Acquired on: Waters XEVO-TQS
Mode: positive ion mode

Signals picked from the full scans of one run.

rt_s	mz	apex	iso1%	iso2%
1215	434.735	4.5e6	-	-
1215	368.105	4.5e6	-	-
1215	352.104	4.4e6	-	-
1215	331.174	4.3e6	-	-
1219	182.299	5.4e6	-	-
1219	386.091	4.5e6	-	-
1219	374.698	4.3e6	-	-
1219	272.802	3.9e6	-	-
1222	166.041	5.5e6	-	-
1222	190.683	5.4e6	-	-
1222	385.707	5.2e6	-	-
1222	228.062	5.0e6	-	-
1222	374.122	4.6e6	-	-
1222	374.890	4.3e6	-	-
1225	338.663	7.8e6	-	-
1225	338.727	6.8e6	-	-
1225	386.155	5.2e6	-	-
1225	313.701	4.7e6	-	-
1225	191.195	4.7e6	-	-
1225	228.190	4.4e6	-	-
1225	223.710	4.1e6	-	-
1228	339.239	8.4e6	-	-
1228	339.303	7.8e6	-	-
1228	348.008	5.8e6	-	-
1228	339.495	5.7e6	-	-
1228	374.826	5.4e6	-	-
1228	385.963	5.2e6	-	-
1228	201.948	4.7e6	-	-
1231	294.692	5.0e6	-	-
1231	223.966	4.4e6	-	-
1234	337.639	8.0e6	-	-
1234	125.270	5.7e6	-	-
1234	247.264	4.2e6	-	-
1234	212.125	4.0e6	-	-
1238	338.919	7.6e6	-	-
1238	338.855	7.6e6	-	-
1238	339.431	6.9e6	-	-
1238	145.176	5.8e6	-	-
1238	348.072	5.2e6	-	-
1238	119.830	5.1e6	-	-
1238	265.121	4.7e6	-	-
1238	351.912	4.6e6	-	-
1238	280.866	4.6e6	-	-
1238	351.976	4.6e6	-	-
1238	347.176	4.5e6	-	-
1238	260.705	4.2e6	-	-
1238	358.697	3.9e6	-	-
1238	434.927	3.8e6	-	-
1241	314.085	5.2e6	-	-
1241	167.001	4.9e6	-	-
1241	181.595	4.6e6	-	-
1241	281.058	4.5e6	-	-
1241	350.888	4.5e6	-	-
1241	335.911	4.5e6	-	-
1241	348.200	4.0e6	-	-
1244	124.694	6.9e6	-	-
1244	144.600	4.9e6	-	-
1244	184.731	4.9e6	-	-
1244	313.829	4.4e6	-	-
1244	277.986	3.9e6	-	-
1247	336.039	4.7e6	-	-
1247	177.946	3.9e6	-	-
1250	247.008	6.9e6	-	-
1250	182.299	5.9e6	-	-
1250	130.070	5.2e6	-	-
1250	261.089	4.9e6	-	-
1250	261.153	4.9e6	-	-
1250	346.792	4.7e6	-	-
1250	363.497	4.6e6	-	-
1250	166.041	3.9e6	-	-
1253	345.448	5.8e6	-	-
1253	129.942	4.9e6	-	-
1253	314.981	4.7e6	-	-
1253	358.761	4.3e6	-	-
1257	129.878	4.7e6	-	-
1257	165.849	4.5e6	-	-
1257	385.003	4.2e6	-	-
1257	352.040	3.5e6	-	-
1260	127.062	5.5e6	-	-
1260	361.897	4.6e6	-	-
1260	290.147	4.5e6	-	-
1260	261.217	4.2e6	-	-
1263	280.995	5.7e6	-	-
1263	294.628	5.0e6	-	-
1263	117.653	4.7e6	-	-
1263	165.721	4.3e6	-	-
1263	264.993	4.0e6	-	-
1263	130.198	3.8e6	-	-
1266	375.082	5.5e6	-	-
1266	126.998	4.6e6	-	-
1266	154.584	4.6e6	-	-
1266	130.134	4.5e6	-	-
1266	59.025	4.3e6	-	-
1266	178.842	4.3e6	-	-
1266	315.109	3.8e6	-	-
1269	350.248	5.5e6	-	-
1269	227.038	5.2e6	-	-
1269	367.977	4.8e6	-	-
1269	151.896	4.7e6	-	-
1269	280.098	4.4e6	-	-
1269	362.089	3.9e6	-	-
1272	294.692	4.9e6	-	-
1272	162.969	3.9e6	-	-
1276	313.829	5.5e6	-	-
1276	184.795	5.3e6	-	-
1276	349.480	5.2e6	-	-
1276	126.934	4.8e6	-	-
1276	330.534	4.7e6	-	-
1276	166.169	4.6e6	-	-
1276	124.374	4.6e6	-	-
1279	191.131	4.7e6	-	-
1279	144.536	4.2e6	-	-
1282	261.153	5.5e6	-	-
1282	374.954	4.9e6	-	-
1282	171.034	4.9e6	-	-
1282	145.112	4.7e6	-	-
1282	178.906	4.7e6	-	-
1282	119.894	4.6e6	-	-
1282	170.970	4.5e6	-	-
1282	385.643	4.3e6	-	-
1282	359.081	4.1e6	-	-
1282	326.886	3.9e6	-	-
1282	264.929	3.9e6	-	-
1282	305.572	3.8e6	-	-
1282	319.014	3.8e6	-	-
1282	281.187	3.8e6	-	-
1285	286.947	5.4e6	-	-
1285	295.204	5.3e6	-	-
1285	165.977	5.2e6	-	-
1285	358.889	4.8e6	-	-
1285	289.763	4.7e6	-	-
1285	290.019	4.5e6	-	-
1285	314.917	4.3e6	-	-
1285	414.893	4.0e6	-	-
1285	275.874	3.4e6	-	-
1288	260.833	5.2e6	-	-
1288	137.943	4.5e6	-	-
1288	374.890	4.5e6	-	-
1291	144.792	5.7e6	-	-
1291	145.048	5.5e6	-	-
1291	119.958	5.0e6	-	-
1291	386.091	4.7e6	-	-
1291	358.825	4.5e6	-	-
1291	138.007	4.1e6	-	-
1291	279.906	4.1e6	-	-
1291	434.863	3.8e6	-	-
1294	289.955	5.5e6	-	-
1294	331.174	5.2e6	-	-
1294	330.598	4.7e6	-	-
1294	146.904	3.7e6	-	-
1298	346.600	4.7e6	-	-
1298	347.944	4.0e6	-	-
1298	351.016	3.8e6	-	-
1298	401.580	3.7e6	-	-
1301	179.034	6.3e6	-	-
1301	385.707	5.6e6	-	-
1301	247.264	4.4e6	-	-
1301	120.086	4.0e6	-	-
1304	126.870	4.8e6	-	-
1304	129.878	4.7e6	-	-
1304	178.970	4.5e6	-	-
1304	130.006	4.2e6	-	-
1304	313.765	4.1e6	-	-
1304	434.927	4.0e6	-	-
1304	358.697	3.7e6	-	-
1304	348.264	3.6e6	-	-
1307	166.041	5.7e6	-	-
1307	334.567	5.6e6	-	-
1307	190.811	5.4e6	-	-
1307	359.017	4.8e6	-	-
1307	184.667	4.6e6	-	-
1307	385.003	4.2e6	-	-
1307	171.098	4.0e6	-	-
1310	225.502	6.2e6	-	-
1310	315.045	4.9e6	-	-
1310	337.319	4.5e6	-	-
1310	352.040	4.2e6	-	-
1310	287.011	3.9e6	-	-
1313	347.816	4.2e6	-	-
1313	374.698	4.0e6	-	-
1317	144.920	5.3e6	-	-
1317	274.466	5.1e6	-	-
1317	246.624	4.8e6	-	-
1317	312.549	4.1e6	-	-
1317	434.735	4.1e6	-	-
1317	287.139	3.7e6	-	-
1317	165.913	3.7e6	-	-
1317	302.948	3.7e6	-	-
1320	246.688	6.2e6	-	-
1320	216.861	4.7e6	-	-
1320	414.765	4.4e6	-	-
1323	313.893	5.2e6	-	-
1323	375.018	4.6e6	-	-
1323	126.998	4.2e6	-	-
1323	127.126	4.1e6	-	-
1326	144.984	6.2e6	-	-
1326	178.842	5.3e6	-	-
1326	226.398	4.3e6	-	-
1326	247.968	3.8e6	-	-
1326	362.025	3.7e6	-	-
